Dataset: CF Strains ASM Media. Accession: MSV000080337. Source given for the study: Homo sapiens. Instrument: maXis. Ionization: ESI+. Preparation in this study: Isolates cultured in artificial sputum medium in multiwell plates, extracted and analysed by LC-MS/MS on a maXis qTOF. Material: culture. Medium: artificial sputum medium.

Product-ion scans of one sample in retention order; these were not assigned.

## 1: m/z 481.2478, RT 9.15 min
[101.073, 10]|[107.083, 12]|[109.100, 9]|[113.062, 11]|[129.077, 9]|[140.074, 10]|[143.088, 16]|[153.064, 9]
[155.090, 10]|[159.079, 14]|[161.098, 10]|[196.087, 11]|[208.133, 11]|[213.089, 16]|[251.154, 9]|[275.077, 22]
[285.161, 12]|[293.091, 10]|[313.153, 11]|[326.289, 11]|[365.200, 9]|[425.184, 10]|[427.201, 9]|[444.220, 10]
[468.108, 9]|[478.328, 16]|[479.365, 9]|[481.248, 100]

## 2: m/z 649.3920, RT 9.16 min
[108.083, 12]|[117.091, 12]|[173.078, 16]|[184.073, 46]|[227.087, 13]|[264.268, 55]|[265.272, 16]|[277.213, 13]
[282.284, 18]|[298.154, 13]|[348.139, 13]|[369.309, 16]|[370.364, 13]|[382.295, 18]|[407.213, 12]|[456.356, 13]
[465.330, 14]|[537.269, 12]|[591.380, 13]|[630.616, 25]|[633.884, 13]|[645.451, 18]|[646.434, 54]|[646.617, 12]
[647.378, 37]|[647.430, 43]|[647.540, 19]|[649.392, 100]

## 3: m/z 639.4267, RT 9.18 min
[115.074, 17]|[148.093, 16]|[184.074, 16]|[203.142, 18]|[219.176, 100]|[233.084, 23]|[234.111, 16]|[236.214, 15]
[239.120, 16]|[252.266, 27]|[264.265, 37]|[265.274, 36]|[277.109, 16]|[280.154, 17]|[284.297, 17]|[297.140, 15]
[310.307, 15]|[332.294, 16]|[527.303, 18]|[537.335, 15]|[553.328, 19]|[554.399, 20]|[576.381, 38]|[577.397, 16]
[584.373, 25]|[636.403, 86]|[637.405, 42]|[639.421, 37]

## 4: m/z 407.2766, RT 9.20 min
[86.116, 10]|[107.083, 10]|[131.081, 12]|[137.100, 10]|[177.121, 10]|[182.082, 9]|[183.027, 50]|[183.156, 10]
[184.073, 27]|[185.077, 10]|[195.089, 10]|[197.099, 10]|[202.104, 9]|[208.998, 8]|[229.152, 13]|[239.036, 11]
[250.251, 10]|[264.268, 22]|[275.202, 10]|[276.165, 11]|[279.173, 10]|[295.151, 100]|[296.156, 20]|[297.172, 18]
[311.197, 8]|[374.131, 9]|[404.219, 9]|[407.276, 90]

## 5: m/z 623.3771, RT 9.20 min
[184.074, 30]|[193.086, 23]|[211.099, 16]|[221.081, 17]|[239.091, 63]|[251.159, 16]|[264.270, 98]|[265.277, 33]
[279.134, 18]|[280.160, 18]|[283.113, 17]|[305.151, 18]|[308.146, 21]|[322.163, 26]|[335.204, 17]|[340.172, 21]
[391.259, 17]|[409.270, 19]|[410.286, 26]|[421.254, 26]|[463.310, 23]|[476.984, 15]|[477.990, 22]|[540.006, 41]
[558.017, 32]|[604.598, 17]|[621.363, 36]|[623.373, 100]

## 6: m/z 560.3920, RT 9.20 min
[87.044, 15]|[101.077, 15]|[133.091, 16]|[133.116, 15]|[135.110, 15]|[157.123, 26]|[165.090, 19]|[165.114, 15]
[176.119, 17]|[221.079, 27]|[239.088, 38]|[240.095, 31]|[286.181, 17]|[292.161, 16]|[305.172, 18]|[345.219, 19]
[353.241, 16]|[391.211, 23]|[428.274, 16]|[448.266, 64]|[449.224, 18]|[449.235, 15]|[449.288, 19]|[451.223, 35]
[460.045, 17]|[503.326, 27]|[558.432, 33]|[560.393, 100]

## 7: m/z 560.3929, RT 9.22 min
[133.098, 15]|[175.077, 17]|[178.085, 15]|[193.090, 15]|[213.122, 14]|[221.075, 16]|[224.179, 16]|[231.189, 13]
[237.071, 22]|[239.093, 43]|[276.192, 14]|[286.178, 40]|[318.128, 22]|[336.145, 21]|[336.202, 14]|[337.087, 33]
[355.201, 13]|[373.206, 13]|[390.187, 13]|[401.279, 20]|[446.244, 17]|[449.217, 21]|[449.267, 23]|[451.232, 15]
[503.326, 22]|[517.314, 19]|[558.379, 24]|[560.391, 100]

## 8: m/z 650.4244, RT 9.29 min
[154.122, 13]|[184.077, 13]|[211.204, 12]|[264.268, 77]|[265.273, 16]|[282.275, 25]|[283.122, 15]|[283.281, 12]
[284.155, 11]|[304.147, 27]|[326.161, 12]|[344.168, 34]|[396.276, 12]|[408.249, 13]|[438.286, 12]|[456.294, 52]
[457.298, 15]|[477.253, 12]|[478.277, 21]|[539.304, 11]|[568.423, 71]|[569.427, 34]|[570.420, 13]|[590.400, 89]
[591.403, 45]|[592.406, 17]|[630.619, 12]|[650.422, 100]

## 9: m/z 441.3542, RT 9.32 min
[105.076, 11]|[107.049, 16]|[125.023, 14]|[129.079, 9]|[135.078, 11]|[139.041, 10]|[140.027, 12]|[157.054, 12]
[157.071, 11]|[163.153, 10]|[164.107, 10]|[167.033, 22]|[177.160, 10]|[181.084, 9]|[215.143, 10]|[221.159, 9]
[235.201, 10]|[245.198, 10]|[252.179, 12]|[310.319, 12]|[326.281, 12]|[328.192, 23]|[335.331, 9]|[341.982, 9]
[356.298, 15]|[368.259, 9]|[402.333, 13]|[441.353, 100]

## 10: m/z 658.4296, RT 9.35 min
[47.040, 13]|[218.177, 12]|[237.085, 15]|[249.118, 18]|[259.101, 17]|[267.080, 21]|[282.314, 13]|[290.179, 15]
[293.140, 16]|[334.168, 17]|[336.173, 12]|[351.204, 12]|[353.114, 14]|[355.970, 12]|[358.171, 12]|[374.161, 13]
[486.282, 15]|[487.281, 16]|[488.303, 16]|[489.317, 15]|[546.310, 15]|[547.340, 17]|[598.400, 24]|[600.419, 19]
[600.457, 15]|[655.480, 18]|[656.418, 25]|[658.428, 100]

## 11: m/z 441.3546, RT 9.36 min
[79.073, 6]|[119.081, 5]|[120.084, 8]|[137.062, 6]|[137.100, 6]|[159.118, 7]|[163.118, 5]|[163.140, 6]
[165.053, 6]|[167.089, 6]|[183.096, 7]|[187.115, 6]|[197.133, 6]|[212.756, 5]|[300.290, 6]|[328.190, 14]
[328.224, 8]|[339.230, 12]|[341.188, 5]|[364.750, 6]|[365.225, 5]|[366.297, 5]|[368.328, 7]|[387.259, 5]
[388.363, 6]|[402.318, 6]|[439.440, 6]|[441.354, 100]

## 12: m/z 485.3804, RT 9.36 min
[109.102, 8]|[114.097, 10]|[120.085, 10]|[121.061, 8]|[137.093, 8]|[147.083, 10]|[158.090, 8]|[166.089, 11]
[171.033, 11]|[176.106, 8]|[179.108, 9]|[183.110, 8]|[196.926, 8]|[206.188, 10]|[207.202, 10]|[215.061, 10]
[219.174, 8]|[223.167, 8]|[225.093, 8]|[260.203, 9]|[263.103, 8]|[373.308, 9]|[382.031, 8]|[422.464, 8]
[458.362, 8]|[460.368, 14]|[480.411, 11]|[485.379, 100]

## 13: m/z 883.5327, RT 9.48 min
[143.135, 4]|[149.094, 4]|[183.112, 4]|[184.073, 10]|[259.168, 3]|[278.094, 4]|[283.021, 5]|[415.175, 6]
[471.233, 5]|[472.241, 9]|[473.243, 8]|[483.352, 4]|[515.322, 4]|[527.302, 4]|[528.297, 4]|[538.399, 3]
[551.355, 4]|[582.239, 8]|[619.286, 4]|[620.290, 6]|[638.300, 6]|[676.352, 4]|[693.373, 4]|[732.418, 4]
[868.556, 4]|[879.583, 6]|[881.578, 3]|[883.532, 100]

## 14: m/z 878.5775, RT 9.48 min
[259.164, 23]|[415.174, 69]|[416.174, 29]|[417.184, 15]|[459.244, 16]|[471.235, 59]|[472.240, 47]|[473.236, 25]
[527.302, 100]|[528.305, 56]|[549.327, 24]|[563.228, 35]|[581.239, 59]|[582.233, 28]|[583.365, 34]|[584.373, 18]
[619.291, 32]|[620.306, 16]|[637.299, 40]|[675.351, 28]|[693.361, 41]|[694.362, 29]|[695.369, 17]|[731.408, 25]
[732.424, 20]|[749.429, 25]|[875.658, 16]|[878.583, 17]

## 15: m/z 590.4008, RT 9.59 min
[137.132, 10]|[164.012, 11]|[166.045, 19]|[177.088, 47]|[178.086, 19]|[193.114, 10]|[197.088, 10]|[221.114, 14]
[223.109, 12]|[281.172, 17]|[289.144, 11]|[290.271, 11]|[308.823, 11]|[309.200, 24]|[311.297, 12]|[336.282, 10]
[366.142, 19]|[369.270, 10]|[395.228, 11]|[405.386, 10]|[413.288, 10]|[426.403, 12]|[441.315, 17]|[478.276, 22]
[479.280, 19]|[530.370, 11]|[536.859, 10]|[590.399, 100]

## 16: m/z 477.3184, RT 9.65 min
[122.058, 3]|[123.083, 4]|[131.085, 3]|[139.076, 3]|[149.132, 6]|[150.130, 4]|[153.054, 28]|[155.061, 4]
[171.066, 7]|[172.200, 4]|[172.814, 3]|[177.123, 3]|[184.093, 3]|[190.121, 6]|[193.184, 3]|[197.085, 3]
[225.183, 5]|[234.113, 3]|[236.125, 4]|[243.195, 3]|[253.068, 15]|[306.118, 3]|[311.294, 7]|[324.156, 3]
[365.192, 43]|[366.196, 17]|[367.198, 3]|[477.319, 100]

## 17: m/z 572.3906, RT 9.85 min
[177.087, 27]|[182.134, 8]|[185.092, 8]|[187.101, 8]|[191.103, 12]|[193.122, 17]|[202.125, 10]|[209.114, 9]
[220.133, 14]|[248.127, 21]|[249.126, 12]|[266.138, 28]|[288.125, 16]|[337.241, 9]|[343.203, 8]|[348.141, 11]
[400.243, 17]|[401.249, 14]|[427.304, 12]|[457.302, 9]|[458.304, 11]|[460.261, 34]|[461.266, 14]|[467.347, 8]
[512.369, 32]|[569.424, 18]|[570.432, 13]|[572.390, 100]

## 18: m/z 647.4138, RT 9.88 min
[108.048, 19]|[121.098, 18]|[207.139, 15]|[235.133, 50]|[236.139, 21]|[251.086, 15]|[252.273, 17]|[260.164, 20]
[262.148, 15]|[263.126, 24]|[264.270, 100]|[265.266, 16]|[278.136, 13]|[281.139, 18]|[282.141, 17]|[282.277, 15]
[283.176, 16]|[312.326, 41]|[338.343, 15]|[343.199, 13]|[426.215, 20]|[475.270, 16]|[491.352, 14]|[539.340, 16]
[587.384, 33]|[644.422, 18]|[645.416, 18]|[647.414, 90]

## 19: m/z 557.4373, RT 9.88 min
[84.103, 8]|[87.042, 12]|[149.062, 11]|[166.092, 10]|[189.117, 16]|[192.108, 9]|[195.062, 16]|[205.170, 19]
[209.116, 18]|[221.043, 9]|[234.121, 10]|[235.111, 11]|[237.110, 10]|[239.060, 13]|[244.162, 11]|[254.137, 12]
[263.316, 8]|[289.184, 13]|[297.201, 9]|[317.181, 12]|[386.229, 19]|[387.239, 9]|[446.252, 14]|[498.352, 24]
[498.422, 9]|[499.361, 11]|[500.371, 12]|[557.438, 100]

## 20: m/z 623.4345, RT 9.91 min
[82.063, 14]|[186.126, 13]|[188.143, 15]|[206.117, 16]|[232.127, 17]|[234.144, 23]|[252.268, 16]|[264.267, 100]
[265.270, 17]|[278.138, 63]|[281.141, 14]|[282.279, 41]|[294.171, 26]|[296.162, 14]|[331.953, 14]|[338.156, 20]
[351.958, 15]|[398.177, 22]|[415.982, 15]|[450.283, 17]|[455.985, 13]|[477.974, 16]|[510.305, 100]|[512.311, 13]
[540.005, 14]|[558.025, 13]|[620.436, 13]|[623.438, 40]

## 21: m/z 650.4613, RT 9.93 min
[179.102, 13]|[184.073, 17]|[198.185, 16]|[235.132, 28]|[242.115, 14]|[252.265, 15]|[260.129, 15]|[260.161, 33]
[262.139, 13]|[264.269, 100]|[265.272, 13]|[282.278, 23]|[299.149, 13]|[306.136, 15]|[312.327, 37]|[313.328, 13]
[390.199, 14]|[408.206, 17]|[426.206, 22]|[486.345, 14]|[492.333, 18]|[538.332, 38]|[539.337, 22]|[587.386, 14]
[647.419, 17]|[647.463, 20]|[648.419, 23]|[650.463, 59]

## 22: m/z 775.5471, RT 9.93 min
[117.092, 45]|[118.094, 24]|[133.084, 33]|[175.131, 62]|[184.072, 91]|[185.111, 23]|[186.123, 100]|[206.142, 25]
[215.141, 28]|[233.175, 44]|[244.167, 28]|[273.188, 27]|[273.226, 22]|[291.213, 44]|[302.206, 33]|[331.208, 31]
[377.784, 23]|[434.216, 25]|[518.360, 35]|[602.409, 25]|[603.414, 25]|[675.621, 22]|[733.563, 24]|[759.541, 22]
[772.526, 22]|[772.614, 27]|[773.511, 30]|[775.544, 22]

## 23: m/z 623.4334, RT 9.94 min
[122.104, 17]|[188.141, 13]|[232.133, 16]|[234.150, 25]|[235.130, 29]|[260.122, 18]|[263.125, 13]|[264.268, 100]
[266.265, 11]|[278.140, 80]|[292.153, 12]|[294.170, 18]|[295.177, 15]|[338.160, 44]|[385.324, 14]|[391.268, 11]
[398.180, 23]|[406.290, 21]|[407.295, 12]|[450.281, 34]|[510.302, 98]|[511.310, 30]|[540.008, 15]|[558.013, 16]
[562.388, 15]|[620.436, 15]|[621.427, 17]|[623.433, 48]

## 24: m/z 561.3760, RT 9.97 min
[80.949, 9]|[125.083, 10]|[170.052, 9]|[177.082, 10]|[185.885, 10]|[191.139, 9]|[196.870, 9]|[203.105, 9]
[237.111, 25]|[238.114, 24]|[255.129, 9]|[334.280, 9]|[339.135, 9]|[363.172, 12]|[365.251, 9]|[425.408, 10]
[448.229, 15]|[449.254, 19]|[450.324, 9]|[474.356, 14]|[475.383, 10]|[503.419, 15]|[515.322, 21]|[517.393, 11]
[558.419, 19]|[559.380, 51]|[559.442, 11]|[561.372, 100]

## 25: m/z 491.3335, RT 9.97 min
[98.981, 7]|[102.076, 11]|[105.068, 10]|[115.057, 6]|[123.042, 8]|[135.119, 6]|[137.009, 7]|[138.128, 6]
[149.057, 7]|[155.087, 8]|[169.084, 8]|[175.116, 8]|[199.057, 8]|[202.119, 7]|[262.098, 6]|[267.066, 8]
[299.216, 7]|[302.844, 7]|[304.125, 6]|[362.230, 7]|[379.205, 21]|[379.250, 9]|[395.335, 8]|[405.318, 6]
[413.288, 7]|[488.378, 6]|[489.336, 7]|[491.329, 100]

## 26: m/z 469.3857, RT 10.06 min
[116.031, 4]|[121.059, 3]|[132.098, 4]|[152.116, 4]|[153.076, 3]|[197.079, 3]|[207.131, 3]|[213.984, 3]
[223.129, 4]|[224.205, 2]|[237.137, 2]|[266.107, 3]|[280.303, 3]|[327.299, 2]|[375.038, 3]|[385.004, 3]
[403.415, 3]|[411.174, 2]|[412.130, 3]|[415.445, 3]|[425.337, 3]|[427.262, 4]|[432.318, 3]|[434.454, 3]
[458.962, 3]|[467.364, 3]|[467.536, 3]|[469.385, 100]

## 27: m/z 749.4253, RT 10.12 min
[123.119, 16]|[149.059, 29]|[163.114, 29]|[183.896, 13]|[184.074, 100]|[203.096, 16]|[261.178, 14]|[265.277, 14]
[306.169, 17]|[334.166, 89]|[334.225, 14]|[365.190, 19]|[389.206, 16]|[389.947, 14]|[408.235, 23]|[415.173, 62]
[416.176, 33]|[417.175, 16]|[471.239, 98]|[472.232, 43]|[527.302, 35]|[528.303, 24]|[563.231, 23]|[605.547, 47]
[606.555, 15]|[745.487, 16]|[746.510, 21]|[747.488, 20]

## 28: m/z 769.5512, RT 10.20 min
[145.089, 10]|[184.075, 12]|[242.150, 8]|[270.145, 13]|[288.163, 13]|[306.169, 26]|[316.152, 14]|[332.148, 23]
[333.150, 11]|[334.164, 100]|[335.165, 29]|[350.164, 24]|[352.173, 53]|[353.175, 39]|[354.179, 10]|[390.228, 13]
[406.216, 11]|[408.237, 40]|[409.236, 17]|[421.255, 12]|[422.262, 9]|[446.279, 8]|[464.305, 14]|[477.321, 8]
[602.366, 9]|[712.474, 14]|[714.488, 25]|[767.521, 12]

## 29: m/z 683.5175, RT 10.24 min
[151.040, 4]|[216.139, 7]|[234.149, 10]|[244.132, 12]|[245.130, 5]|[251.091, 12]|[262.143, 17]|[263.123, 5]
[269.103, 9]|[270.107, 4]|[272.130, 5]|[280.156, 11]|[288.124, 12]|[290.140, 14]|[306.135, 17]|[307.137, 7]
[308.151, 100]|[309.152, 20]|[310.152, 6]|[326.155, 5]|[362.199, 6]|[364.210, 9]|[382.222, 4]|[383.220, 6]
[574.337, 8]|[576.347, 5]|[626.439, 8]|[628.447, 5]

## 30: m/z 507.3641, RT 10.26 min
[95.085, 5]|[125.065, 5]|[127.050, 5]|[133.084, 5]|[165.134, 6]|[183.069, 6]|[183.096, 5]|[193.043, 5]
[198.225, 6]|[211.061, 11]|[232.932, 5]|[238.732, 6]|[239.150, 5]|[248.163, 7]|[266.960, 7]|[281.099, 6]
[282.273, 5]|[352.288, 5]|[376.240, 6]|[393.221, 13]|[395.239, 16]|[396.240, 11]|[397.270, 5]|[405.290, 5]
[441.138, 5]|[492.476, 5]|[505.341, 15]|[507.364, 100]

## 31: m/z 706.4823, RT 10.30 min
[155.013, 20]|[155.104, 18]|[184.077, 21]|[192.072, 18]|[201.093, 18]|[207.208, 18]|[235.164, 18]|[245.079, 18]
[318.196, 25]|[345.183, 18]|[346.130, 20]|[374.199, 17]|[379.234, 18]|[400.235, 22]|[489.336, 18]|[563.489, 25]
[565.559, 18]|[605.496, 18]|[621.419, 19]|[625.464, 18]|[625.498, 19]|[646.464, 64]|[647.472, 20]|[648.473, 21]
[703.488, 26]|[704.451, 45]|[704.642, 18]|[706.486, 100]

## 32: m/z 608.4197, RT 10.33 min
[151.078, 9]|[179.074, 22]|[181.084, 11]|[199.093, 8]|[207.067, 25]|[209.084, 12]|[221.047, 9]|[225.077, 55]
[226.079, 15]|[227.091, 19]|[228.091, 9]|[239.055, 15]|[363.192, 9]|[381.153, 10]|[433.257, 14]|[434.260, 10]
[493.277, 19]|[494.276, 12]|[495.289, 37]|[496.290, 8]|[545.381, 15]|[546.386, 10]|[547.392, 28]|[551.347, 8]
[605.399, 91]|[605.566, 8]|[606.402, 51]|[608.420, 100]

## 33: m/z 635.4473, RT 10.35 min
[119.955, 5]|[120.083, 4]|[157.086, 5]|[198.211, 5]|[234.269, 5]|[243.082, 4]|[250.247, 6]|[264.269, 12]
[270.032, 5]|[282.275, 8]|[317.327, 5]|[326.339, 5]|[364.199, 5]|[402.262, 4]|[409.179, 7]|[411.197, 9]
[439.319, 5]|[484.691, 5]|[491.233, 4]|[497.284, 6]|[498.303, 5]|[521.308, 23]|[522.306, 5]|[523.325, 19]
[524.320, 5]|[633.432, 47]|[633.854, 5]|[635.446, 100]

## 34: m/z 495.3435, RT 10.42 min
[87.045, 14]|[109.064, 18]|[110.070, 12]|[125.063, 11]|[140.986, 11]|[173.026, 11]|[181.052, 71]|[182.057, 20]
[184.071, 12]|[197.080, 12]|[199.057, 12]|[240.263, 11]|[253.041, 11]|[295.770, 13]|[318.784, 11]|[338.974, 14]
[341.225, 12]|[351.293, 13]|[357.949, 14]|[366.168, 11]|[383.217, 24]|[451.426, 11]|[454.333, 18]|[455.316, 21]
[470.348, 14]|[480.381, 11]|[493.542, 17]|[495.350, 100]

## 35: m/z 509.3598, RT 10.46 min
[81.070, 11]|[126.099, 10]|[133.086, 10]|[134.095, 10]|[152.862, 9]|[165.175, 12]|[169.048, 10]|[172.135, 14]
[177.165, 12]|[205.104, 12]|[212.098, 10]|[225.096, 11]|[248.163, 12]|[254.250, 8]|[256.262, 9]|[274.275, 12]
[282.272, 10]|[307.299, 9]|[310.303, 9]|[336.792, 11]|[377.317, 10]|[397.236, 13]|[398.237, 17]|[403.391, 8]
[424.792, 12]|[494.415, 12]|[507.491, 11]|[509.357, 100]

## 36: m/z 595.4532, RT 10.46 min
[147.115, 23]|[190.125, 24]|[192.137, 28]|[193.137, 19]|[205.144, 12]|[218.118, 24]|[264.122, 43]|[265.127, 14]
[278.223, 12]|[282.133, 21]|[282.278, 23]|[284.293, 14]|[304.132, 11]|[309.323, 24]|[309.358, 19]|[310.311, 27]
[311.310, 19]|[313.197, 23]|[322.230, 11]|[323.287, 10]|[327.335, 13]|[338.193, 16]|[358.355, 12]|[369.148, 10]
[407.181, 13]|[593.378, 15]|[593.562, 16]|[595.451, 100]

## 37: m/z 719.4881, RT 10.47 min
[98.103, 10]|[111.117, 10]|[137.181, 10]|[145.092, 10]|[157.120, 17]|[177.126, 14]|[184.070, 16]|[206.136, 13]
[216.167, 12]|[239.230, 11]|[244.146, 12]|[256.159, 10]|[262.114, 11]|[337.278, 11]|[345.113, 10]|[352.150, 12]
[390.214, 10]|[392.246, 11]|[436.279, 12]|[457.108, 10]|[555.516, 11]|[556.525, 12]|[577.520, 100]|[578.514, 43]
[663.960, 10]|[716.505, 21]|[717.496, 12]|[719.479, 51]

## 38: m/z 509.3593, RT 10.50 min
[100.114, 5]|[124.085, 6]|[132.086, 11]|[133.091, 5]|[256.264, 4]|[257.258, 5]|[266.895, 5]|[283.267, 6]
[287.831, 5]|[315.122, 4]|[336.800, 5]|[369.232, 4]|[370.303, 6]|[379.776, 4]|[381.799, 7]|[382.340, 5]
[388.958, 5]|[397.235, 40]|[398.233, 13]|[406.792, 5]|[450.426, 5]|[470.327, 5]|[471.797, 4]|[506.341, 4]
[506.376, 6]|[507.338, 7]|[507.401, 5]|[509.360, 100]

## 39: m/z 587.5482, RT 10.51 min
[107.056, 6]|[165.058, 6]|[210.085, 6]|[213.104, 7]|[236.159, 6]|[252.134, 7]|[269.102, 7]|[302.135, 7]
[309.995, 6]|[311.252, 6]|[316.153, 6]|[335.229, 6]|[349.300, 5]|[390.167, 8]|[414.259, 10]|[416.264, 6]
[420.285, 7]|[462.915, 7]|[476.275, 7]|[489.358, 7]|[518.331, 5]|[554.266, 6]|[568.224, 19]|[584.585, 6]
[585.387, 6]|[585.479, 19]|[585.587, 6]|[587.550, 100]

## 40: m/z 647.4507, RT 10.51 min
[128.064, 18]|[155.010, 12]|[234.151, 14]|[243.755, 11]|[251.254, 12]|[262.253, 41]|[263.254, 21]|[264.269, 100]
[264.309, 17]|[265.274, 36]|[268.196, 12]|[279.223, 13]|[282.278, 36]|[305.180, 11]|[324.335, 14]|[346.274, 19]
[389.276, 11]|[423.195, 18]|[527.180, 12]|[534.365, 12]|[535.317, 23]|[538.343, 18]|[585.418, 18]|[591.418, 16]
[630.633, 14]|[645.394, 12]|[645.594, 16]|[647.451, 95]

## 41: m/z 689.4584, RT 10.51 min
[160.063, 7]|[176.133, 10]|[206.119, 7]|[212.153, 9]|[235.129, 11]|[254.149, 7]|[264.162, 7]|[306.127, 11]
[306.203, 9]|[309.134, 12]|[311.136, 11]|[327.310, 8]|[335.220, 9]|[505.317, 7]|[515.340, 8]|[549.484, 8]
[551.501, 9]|[577.321, 16]|[577.357, 16]|[578.328, 8]|[579.337, 10]|[620.339, 7]|[625.485, 10]|[626.452, 9]
[651.014, 7]|[686.447, 27]|[687.475, 16]|[689.459, 100]

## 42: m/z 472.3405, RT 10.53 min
[97.930, 9]|[120.081, 20]|[121.098, 10]|[131.084, 10]|[154.067, 9]|[156.077, 16]|[158.096, 31]|[160.124, 10]
[171.018, 11]|[171.096, 11]|[175.075, 16]|[177.086, 10]|[215.106, 10]|[248.095, 10]|[296.201, 10]|[314.212, 32]
[316.235, 10]|[332.223, 100]|[333.227, 15]|[335.226, 9]|[342.207, 18]|[343.196, 13]|[359.941, 10]|[360.218, 84]
[361.220, 40]|[362.229, 9]|[371.164, 9]|[415.318, 12]

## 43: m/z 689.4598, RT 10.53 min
[95.085, 6]|[109.100, 5]|[124.089, 6]|[138.073, 6]|[198.086, 6]|[211.101, 5]|[246.108, 6]|[255.145, 5]
[264.155, 6]|[264.264, 9]|[280.986, 5]|[307.198, 7]|[309.131, 17]|[310.134, 7]|[327.234, 6]|[360.179, 6]
[432.241, 6]|[449.107, 5]|[468.221, 7]|[505.206, 5]|[520.361, 8]|[551.509, 8]|[577.333, 16]|[628.438, 7]
[629.425, 6]|[686.463, 15]|[687.470, 10]|[689.462, 100]

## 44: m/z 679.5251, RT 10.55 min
[97.103, 10]|[177.097, 11]|[182.081, 10]|[233.130, 19]|[251.137, 11]|[279.134, 43]|[280.136, 10]|[302.215, 10]
[307.198, 14]|[317.179, 12]|[353.205, 10]|[368.397, 10]|[391.259, 100]|[392.263, 40]|[403.439, 10]|[409.270, 22]
[437.338, 21]|[455.293, 10]|[465.330, 10]|[483.345, 16]|[518.345, 10]|[519.371, 25]|[521.389, 34]|[567.395, 11]
[595.472, 20]|[621.411, 16]|[677.412, 16]|[679.524, 21]

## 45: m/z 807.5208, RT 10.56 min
[87.045, 6]|[184.073, 6]|[200.119, 5]|[216.045, 5]|[252.153, 6]|[275.088, 6]|[293.105, 7]|[311.111, 12]
[332.181, 5]|[352.229, 6]|[367.179, 6]|[375.158, 6]|[415.235, 6]|[423.237, 6]|[477.323, 7]|[493.324, 6]
[705.541, 12]|[743.487, 6]|[743.547, 6]|[744.507, 7]|[745.491, 8]|[747.507, 7]|[748.505, 6]|[771.481, 7]
[801.343, 6]|[803.552, 7]|[805.508, 20]|[807.519, 100]

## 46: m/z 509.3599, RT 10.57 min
[133.100, 6]|[140.154, 9]|[187.134, 6]|[211.066, 6]|[211.135, 7]|[212.234, 7]|[227.179, 7]|[230.249, 7]
[236.235, 6]|[250.253, 7]|[258.177, 7]|[266.126, 6]|[285.117, 10]|[324.231, 7]|[346.696, 7]|[389.346, 7]
[397.233, 20]|[398.182, 7]|[398.245, 22]|[399.258, 7]|[404.342, 7]|[405.338, 7]|[419.328, 6]|[426.797, 12]
[435.026, 6]|[467.446, 8]|[469.325, 8]|[509.359, 100]

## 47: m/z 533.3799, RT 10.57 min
[90.976, 5]|[97.101, 5]|[107.085, 5]|[138.144, 6]|[152.074, 5]|[170.114, 5]|[180.884, 5]|[236.125, 5]
[237.995, 5]|[265.176, 6]|[266.168, 6]|[267.172, 6]|[281.296, 13]|[282.278, 100]|[299.304, 20]|[310.131, 5]
[310.308, 6]|[378.299, 24]|[379.306, 11]|[421.258, 12]|[427.998, 5]|[431.513, 5]|[473.361, 7]|[475.373, 7]
[495.366, 5]|[530.403, 5]|[530.513, 6]|[533.377, 21]

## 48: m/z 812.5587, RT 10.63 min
[87.044, 49]|[175.134, 19]|[184.069, 27]|[200.120, 100]|[203.129, 36]|[204.130, 26]|[221.099, 29]|[229.140, 85]
[233.173, 44]|[242.258, 26]|[261.169, 51]|[267.178, 20]|[276.165, 18]|[285.193, 20]|[293.208, 18]|[316.189, 21]
[395.173, 18]|[445.280, 19]|[471.179, 26]|[515.321, 21]|[545.241, 22]|[705.547, 40]|[808.522, 58]|[808.595, 20]
[809.528, 65]|[810.515, 21]|[810.566, 21]|[812.569, 32]

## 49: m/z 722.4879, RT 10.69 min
[102.072, 16]|[175.084, 18]|[184.077, 27]|[203.119, 16]|[221.077, 16]|[242.283, 15]|[253.269, 19]|[265.268, 23]
[267.083, 38]|[267.134, 17]|[285.100, 33]|[333.212, 16]|[336.151, 20]|[341.160, 26]|[399.238, 23]|[442.270, 16]
[508.494, 27]|[521.503, 18]|[550.338, 15]|[578.522, 18]|[581.852, 15]|[609.350, 35]|[658.634, 16]|[661.459, 42]
[663.413, 21]|[719.471, 74]|[720.473, 30]|[722.485, 100]

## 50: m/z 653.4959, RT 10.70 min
[54.996, 9]|[146.094, 9]|[164.117, 12]|[199.083, 12]|[219.062, 11]|[239.082, 10]|[247.053, 11]|[249.072, 9]
[260.087, 11]|[262.935, 8]|[264.269, 62]|[265.072, 11]|[265.272, 14]|[273.187, 8]|[277.173, 12]|[282.275, 47]
[310.303, 9]|[317.200, 11]|[320.274, 9]|[369.374, 9]|[417.246, 10]|[538.325, 12]|[597.647, 10]|[622.455, 9]
[639.084, 10]|[650.448, 11]|[651.468, 20]|[653.498, 100]

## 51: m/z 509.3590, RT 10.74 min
[56.971, 4]|[101.911, 3]|[109.100, 4]|[123.126, 5]|[128.082, 4]|[133.086, 4]|[168.072, 4]|[171.005, 3]
[236.245, 4]|[237.220, 4]|[257.270, 3]|[265.105, 4]|[269.127, 3]|[270.280, 3]|[323.204, 3]|[324.320, 4]
[325.194, 3]|[329.171, 3]|[356.197, 3]|[397.233, 29]|[397.313, 7]|[398.236, 10]|[404.309, 3]|[434.424, 4]
[469.326, 5]|[470.343, 3]|[487.964, 3]|[509.360, 100]
